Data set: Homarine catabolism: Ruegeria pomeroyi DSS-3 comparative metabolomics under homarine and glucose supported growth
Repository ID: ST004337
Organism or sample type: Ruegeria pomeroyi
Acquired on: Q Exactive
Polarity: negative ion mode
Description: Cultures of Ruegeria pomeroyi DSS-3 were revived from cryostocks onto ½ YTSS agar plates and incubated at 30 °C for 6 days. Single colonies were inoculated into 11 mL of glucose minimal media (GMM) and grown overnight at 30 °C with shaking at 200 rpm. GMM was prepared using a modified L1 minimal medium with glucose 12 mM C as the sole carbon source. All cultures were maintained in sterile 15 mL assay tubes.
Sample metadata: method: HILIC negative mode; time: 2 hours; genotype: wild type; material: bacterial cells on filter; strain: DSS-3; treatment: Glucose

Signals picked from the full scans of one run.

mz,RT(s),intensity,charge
111.0552,77,1.7e5,-
365.0604,77,1.4e5,-
137.0458,77,3.7e4,-
597.4221,77,3.4e4,-
301.0479,77,2.8e5,-
417.0225,77,1.9e5,1
337.0151,77,1.2e5,-
474.2860,77,3.6e4,-
445.0683,77,3.3e4,-
317.0088,77,3.3e4,-
287.0325,78,1.0e5,-
612.2587,78,9.7e4,1
241.1443,78,7.5e4,-
381.0213,78,5.1e4,-
227.3600,78,3.5e4,-
265.1574,78,3.5e4,-
339.1999,78,3.4e4,-
100.0028,78,3.4e4,-
481.3378,79,6.1e4,-
352.0482,79,5.4e4,-
293.1759,80,2.2e5,1
237.0352,80,2.0e5,-
353.0099,80,1.9e5,-
66.0085,80,1.1e5,-
224.0561,80,6.3e4,-
168.9885,80,6.0e4,-
381.0553,80,4.3e4,-
251.0508,80,4.2e4,-
387.1691,80,4.0e4,-
331.0589,80,3.5e4,-
61.0166,81,1.8e5,-
273.0027,81,8.5e4,-
197.1541,81,5.1e4,-
201.1490,81,5.0e4,-
138.0298,81,3.9e4,-
309.1709,83,4.0e4,-
203.0132,83,3.7e4,-
401.0878,84,1.3e5,-
345.1708,84,4.5e4,-
329.1278,84,4.3e4,-
269.1395,84,3.4e4,-
171.1382,85,2.4e5,1
162.9815,85,9.0e4,-
207.0658,85,4.2e4,-
539.2339,85,3.8e4,-
315.1603,85,3.5e4,-
359.1498,85,3.4e4,-
71.0126,86,6.9e4,-
173.1175,87,8.8e4,-
253.1445,87,6.9e4,-
206.1626,87,5.5e4,-
160.0620,87,4.4e4,-
317.0428,87,4.3e4,-
313.1446,87,4.2e4,-
118.9913,87,4.1e4,-
225.1128,87,4.1e4,-
78.9176,87,3.3e4,-
421.2809,87,3.3e4,-
221.0815,87,4.7e4,-
213.1491,87,4.6e4,-
115.0057,87,3.7e4,-
139.0502,87,3.7e4,-
423.1357,87,3.3e4,-
288.9975,88,1.6e5,-
365.2545,88,1.1e5,-
423.2964,88,6.8e4,-
72.9918,88,4.2e4,-
229.1442,88,3.9e4,-
227.3514,88,3.7e4,-
199.1334,89,1.5e5,-
214.0809,89,9.5e4,-
61.0080,89,3.7e4,-
347.1862,89,3.6e4,-
227.1284,90,5.3e4,-
158.0714,90,4.2e4,-
177.0914,90,3.7e4,-
201.1127,90,3.6e4,-
337.3305,90,3.5e4,-
319.1399,91,2.0e5,-
61.0205,91,4.5e4,-
215.1648,91,3.9e4,-
207.0293,91,3.4e4,-
271.0858,92,4.8e4,-
211.1335,92,4.2e4,-
122.9664,92,3.3e4,-
185.1176,93,7.1e4,-
159.1017,93,5.2e4,-
305.1970,93,3.9e4,-
363.2391,93,3.3e4,-
61.0358,94,8.9e4,-
193.0498,94,3.6e4,-
101.0344,94,3.4e4,-
214.0799,95,9.0e4,-
179.0341,95,8.5e4,-
173.0223,95,5.7e4,-
307.2127,95,4.5e4,-
103.0388,96,1.0e5,-
61.0039,96,7.4e4,-
395.1048,96,4.9e4,-
183.0040,96,3.9e4,-
